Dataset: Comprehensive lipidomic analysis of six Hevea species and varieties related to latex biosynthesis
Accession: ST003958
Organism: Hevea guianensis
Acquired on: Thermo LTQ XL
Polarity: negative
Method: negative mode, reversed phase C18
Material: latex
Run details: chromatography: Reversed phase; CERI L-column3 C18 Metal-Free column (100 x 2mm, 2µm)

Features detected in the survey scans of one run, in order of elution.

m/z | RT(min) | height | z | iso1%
517.1 | 28.77 | 4.1e3 | - | -
263.9 | 28.84 | 3.7e3 | - | -
295.0 | 28.91 | 2.4e3 | - | -
531.0 | 29.04 | 2.6e3 | - | -
219.8 | 29.11 | 3.3e3 | - | -
250.1 | 29.25 | 3.3e3 | - | -
594.2 | 29.32 | 6.5e3 | - | -
226.9 | 29.32 | 3.7e3 | - | -
715.2 | 29.38 | 4.8e3 | - | -
503.1 | 29.38 | 2.3e3 | - | -
485.3 | 29.45 | 1.1e4 | 1 | 33
233.2 | 29.45 | 8.2e3 | - | -
791.2 | 29.52 | 5.8e3 | - | -
883.2 | 29.59 | 4.5e3 | - | -
261.9 | 29.59 | 4.2e3 | - | -
425.1 | 29.66 | 5.3e3 | - | -
1262.7 | 29.66 | 2.3e3 | - | -
713.2 | 29.73 | 3.1e4 | - | -
925.2 | 29.73 | 7.8e3 | - | -
641.1 | 29.73 | 3.9e3 | - | -
805.2 | 29.80 | 1.7e4 | - | -
686.2 | 29.85 | 3.1e3 | - | -
789.2 | 29.92 | 3.2e4 | 1 | 57
881.2 | 29.92 | 1.8e4 | - | -
1003.3 | 29.92 | 3.2e3 | - | -
364.0 | 29.92 | 1.9e3 | - | -
806.2 | 29.97 | 9.6e3 | - | -
1077.3 | 29.97 | 5.3e3 | 1 | 91
714.2 | 30.04 | 1.4e4 | - | -
1001.3 | 30.04 | 8.8e3 | 1 | 78
882.2 | 30.10 | 9.8e3 | - | -
581.0 | 30.10 | 2.5e3 | - | -
944.2 | 30.17 | 3.2e3 | - | -
791.2 | 30.22 | 3.8e3 | - | -
486.3 | 30.22 | 2.9e3 | - | -
1129.3 | 30.28 | 7.8e3 | - | -
926.2 | 30.28 | 4.2e3 | - | -
226.9 | 30.33 | 3.9e3 | - | -
1163.1 | 30.33 | 2.4e3 | - | -
637.1 | 30.40 | 7.4e3 | - | -
